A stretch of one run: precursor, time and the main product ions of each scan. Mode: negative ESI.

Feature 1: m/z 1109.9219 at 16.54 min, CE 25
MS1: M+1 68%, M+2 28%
79.0878/12.8
92.0195/12.3
109.1470/12.1
228.8074/18.6
281.2475/18.7
301.2363/13.1
383.8230/13.9
767.6459/46.0
975.8617/15.0
1049.9103/100.0

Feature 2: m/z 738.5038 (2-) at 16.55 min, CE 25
87.6678/10.6
126.2386/10.4
146.1193/10.3
152.9951/30.5
192.7752/11.0
255.2309/18.9
279.2314/100.0
280.2362/28.2
281.2481/41.0
301.2339/33.4
303.2333/41.9
307.2643/44.4
309.8516/10.6
415.2260/24.1
646.0856/12.7
738.5079/47.6
798.9783/14.7
1223.8920/13.4
1385.2980/13.9

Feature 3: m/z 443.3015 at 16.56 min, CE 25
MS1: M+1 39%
105.1003/58.8
113.0234/100.0
113.9050/59.5
121.9452/61.2
155.1013/64.9

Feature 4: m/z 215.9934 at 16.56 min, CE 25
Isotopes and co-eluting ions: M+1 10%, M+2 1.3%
125.8722/1.0
144.0081/1.8
157.8622/0.9
215.9932/100.0

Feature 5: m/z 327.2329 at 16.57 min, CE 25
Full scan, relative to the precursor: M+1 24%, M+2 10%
75.0074/24.8
143.8110/25.1
180.8300/22.5
197.2321/21.1
206.9917/23.8
283.2413/63.6
300.9283/20.7
327.2287/100.0

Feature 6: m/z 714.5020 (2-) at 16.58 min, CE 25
88.1107/13.4
95.0136/14.8
152.9952/22.4
236.7588/14.2
255.2329/100.0
279.2328/81.5
281.2480/91.8
282.2507/34.7
283.2624/17.8
301.2228/71.1
307.2650/24.7
320.4675/16.7
391.2248/17.1
471.5747/17.7
714.4991/21.4
732.6998/16.6
876.5062/15.3

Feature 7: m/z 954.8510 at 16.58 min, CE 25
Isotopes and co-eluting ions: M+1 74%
168.0529/18.9
228.7571/29.8
279.2317/100.0
896.5970/19.8

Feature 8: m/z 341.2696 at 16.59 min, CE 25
75.0076/100.0
154.8038/23.8
227.8133/24.4
281.0887/26.3
283.2660/41.2
297.2449/59.3
332.7588/27.6

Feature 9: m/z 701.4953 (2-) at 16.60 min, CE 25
98.2810/17.4
117.9418/16.4
118.9264/16.4
152.9954/19.6
217.9207/16.5
255.2334/77.2
256.2343/17.2
281.2489/100.0
322.7195/15.5
477.1844/18.0
482.2518/15.8
607.5906/16.5
956.2982/15.9
982.6731/18.2

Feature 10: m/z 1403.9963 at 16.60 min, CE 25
76.0562/27.0
78.9580/36.1
133.1130/33.2
152.9947/33.2
255.2325/100.0
281.2466/54.7
301.2162/82.6
391.2243/32.1
614.8416/29.1
673.4731/56.2
1385.0078/37.5

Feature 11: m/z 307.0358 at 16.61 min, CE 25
168.0524/8.8
260.9318/12.4
278.9432/9.9
307.0363/100.0

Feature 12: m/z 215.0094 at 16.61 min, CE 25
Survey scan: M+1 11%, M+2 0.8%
214.9607/0.6
215.0092/100.0
215.0483/0.5
215.0581/0.9
215.1276/1.0

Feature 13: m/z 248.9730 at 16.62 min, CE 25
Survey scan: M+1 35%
112.9844/0.8
248.9728/100.0

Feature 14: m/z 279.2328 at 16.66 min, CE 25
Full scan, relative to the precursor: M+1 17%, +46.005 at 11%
131.8667/1.4
279.2327/100.0

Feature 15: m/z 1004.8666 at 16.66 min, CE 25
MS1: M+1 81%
87.0252/5.5
213.8420/6.0
283.2437/29.8
327.2325/100.0
481.0951/5.2
634.0450/5.6
879.7810/6.8

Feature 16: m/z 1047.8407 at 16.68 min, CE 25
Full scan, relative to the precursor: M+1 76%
92.9268/56.1
110.9445/40.6
202.8682/43.9
227.1832/86.6
232.7432/40.2
248.1059/53.8
255.2332/100.0
289.0663/44.3
301.2267/91.0
391.8896/47.5
545.1132/47.7
599.1765/44.1
735.6482/49.0
1047.8483/85.9

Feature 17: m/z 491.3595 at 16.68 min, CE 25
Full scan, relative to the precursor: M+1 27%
79.0762/80.4
84.9442/100.0
168.0621/96.8
171.9406/88.2
235.8265/88.6
301.2325/95.8

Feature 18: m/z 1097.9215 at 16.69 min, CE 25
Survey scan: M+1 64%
78.9578/4.9
168.0426/13.4
255.2324/13.0
283.2639/20.4
753.6286/35.9
781.6599/23.8
1037.9005/100.0

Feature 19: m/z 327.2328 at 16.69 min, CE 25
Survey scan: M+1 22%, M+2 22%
75.0076/39.9
113.1147/31.3
144.9083/37.8
229.1960/33.4
269.2095/28.1
277.1096/34.6
283.2417/100.0
301.2053/36.6

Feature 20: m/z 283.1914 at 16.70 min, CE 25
116.0260/7.9
239.2005/12.3
265.1795/20.4
279.9611/8.7
283.1945/100.0

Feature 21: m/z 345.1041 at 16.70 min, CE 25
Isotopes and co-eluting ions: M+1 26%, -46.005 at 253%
181.9803/32.0
202.9279/81.7
226.9681/62.1
226.9926/62.1
232.8240/30.4
239.0406/75.5
299.0986/100.0
301.2126/58.0

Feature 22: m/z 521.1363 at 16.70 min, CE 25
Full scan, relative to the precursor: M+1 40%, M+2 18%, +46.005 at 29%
229.2657/31.5
301.1965/57.6
301.2362/75.8
437.0392/42.3
461.0753/34.8
479.0879/100.0

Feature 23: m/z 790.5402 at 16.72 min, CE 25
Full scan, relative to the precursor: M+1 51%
97.9132/12.9
111.9738/14.7
283.2638/63.8
301.1997/39.1
301.2417/37.8
327.2342/100.0
790.5319/65.6

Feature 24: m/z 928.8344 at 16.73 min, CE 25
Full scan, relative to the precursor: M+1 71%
92.0489/71.6
113.9534/78.8
279.2332/100.0
303.9438/77.6
363.8097/78.7
687.4284/89.9

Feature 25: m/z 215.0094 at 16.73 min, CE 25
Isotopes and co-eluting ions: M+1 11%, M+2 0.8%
214.9610/0.5
214.9706/0.5
215.0094/100.0
215.0586/1.0
215.1279/1.2

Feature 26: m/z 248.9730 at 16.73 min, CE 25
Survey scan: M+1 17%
112.9845/3.3
248.9729/100.0

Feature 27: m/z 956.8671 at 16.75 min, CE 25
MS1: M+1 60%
110.9466/4.9
218.7451/4.1
281.2487/100.0
301.2062/6.7
301.2445/5.3
449.2757/4.4
802.4340/4.8

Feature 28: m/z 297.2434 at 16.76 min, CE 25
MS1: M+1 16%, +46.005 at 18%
84.0366/2.3
297.2431/100.0

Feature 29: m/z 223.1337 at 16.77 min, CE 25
146.8977/41.0
161.8851/63.8
162.8928/100.0
179.0705/13.4
179.1070/33.6
181.1227/22.0
190.8876/71.2
223.1339/86.9

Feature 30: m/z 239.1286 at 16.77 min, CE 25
81.9600/22.4
195.1019/54.4
195.1384/82.5
196.9934/27.5
205.0497/21.5
206.9447/21.1
221.1807/21.5
223.0285/91.1
239.1292/100.0

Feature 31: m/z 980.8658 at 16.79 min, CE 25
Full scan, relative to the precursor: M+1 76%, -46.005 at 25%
110.9469/12.0
168.0603/12.4
187.0103/9.9
244.0721/10.0
261.1359/11.4
301.2162/67.6
303.2330/100.0
309.9120/14.1
347.9399/10.9
677.8224/12.5
723.3212/12.2
819.4911/11.8

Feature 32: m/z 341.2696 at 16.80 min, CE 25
75.0076/100.0
76.0478/18.4
89.0232/19.1
101.0238/19.0
119.0344/22.2
144.9118/17.5
162.0585/18.4
179.0549/20.8
197.8423/18.6
239.0408/41.2
281.0885/47.6
283.2636/39.3
297.2448/86.4
299.1004/20.4

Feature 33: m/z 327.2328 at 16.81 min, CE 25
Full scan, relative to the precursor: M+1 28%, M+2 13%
269.2106/38.2
283.2440/89.4
301.2268/100.0

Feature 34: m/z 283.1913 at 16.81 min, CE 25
78.0924/8.4
113.9089/8.2
148.8279/8.5
153.8020/8.2
221.1909/14.0
265.1813/16.4
283.1953/100.0

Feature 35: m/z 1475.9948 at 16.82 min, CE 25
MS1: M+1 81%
78.9580/20.0
152.9949/41.7
228.1382/22.0
249.9411/16.1
263.2824/15.6
279.2324/100.0
280.7557/15.1
301.2380/23.1
415.2236/32.6
1476.0012/34.3

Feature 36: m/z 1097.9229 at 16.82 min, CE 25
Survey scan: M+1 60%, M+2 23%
110.9547/10.6
136.1216/11.7
184.2353/10.9
255.2315/16.9
283.2658/19.9
344.3873/12.3
634.9082/11.7
746.8647/11.0
753.6274/34.5
781.6681/18.4
894.6088/12.2
1037.9098/100.0

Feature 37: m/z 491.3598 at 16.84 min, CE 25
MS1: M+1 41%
110.9473/86.5
228.7975/100.0
279.2970/62.1
301.2272/81.1
474.1191/59.2

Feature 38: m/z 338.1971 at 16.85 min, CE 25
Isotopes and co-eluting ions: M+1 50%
78.6750/78.6
80.8171/77.6
105.6464/82.8
110.9430/100.0

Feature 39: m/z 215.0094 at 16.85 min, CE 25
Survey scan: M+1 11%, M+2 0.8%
214.9602/0.9
215.0092/100.0
215.0480/0.6
215.0578/0.6
215.1282/1.2

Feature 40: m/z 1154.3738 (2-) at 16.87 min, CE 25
78.1673/28.3
126.2278/28.9
133.0083/30.3
144.8988/23.5
175.6653/29.5
226.9651/58.7
279.2328/100.0
280.2354/45.6
281.2473/62.6
301.2343/48.6
327.2846/29.3
358.8028/28.3
392.0956/32.5
712.0979/33.9
1205.3585/29.4
1509.4244/31.3
2187.9688/36.8

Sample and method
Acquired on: Thermo Q Exactive Plus Orbitrap
Preparation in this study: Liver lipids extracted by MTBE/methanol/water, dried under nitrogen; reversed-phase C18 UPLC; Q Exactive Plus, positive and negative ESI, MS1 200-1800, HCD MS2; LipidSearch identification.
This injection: method: negative mode, reversed phase C18; run type: pooled QC; material: Liver; chromatography: Reversed phase; ACQUITY UPLC CSH C18 (100 x 2.1mm,1.7um)
Study: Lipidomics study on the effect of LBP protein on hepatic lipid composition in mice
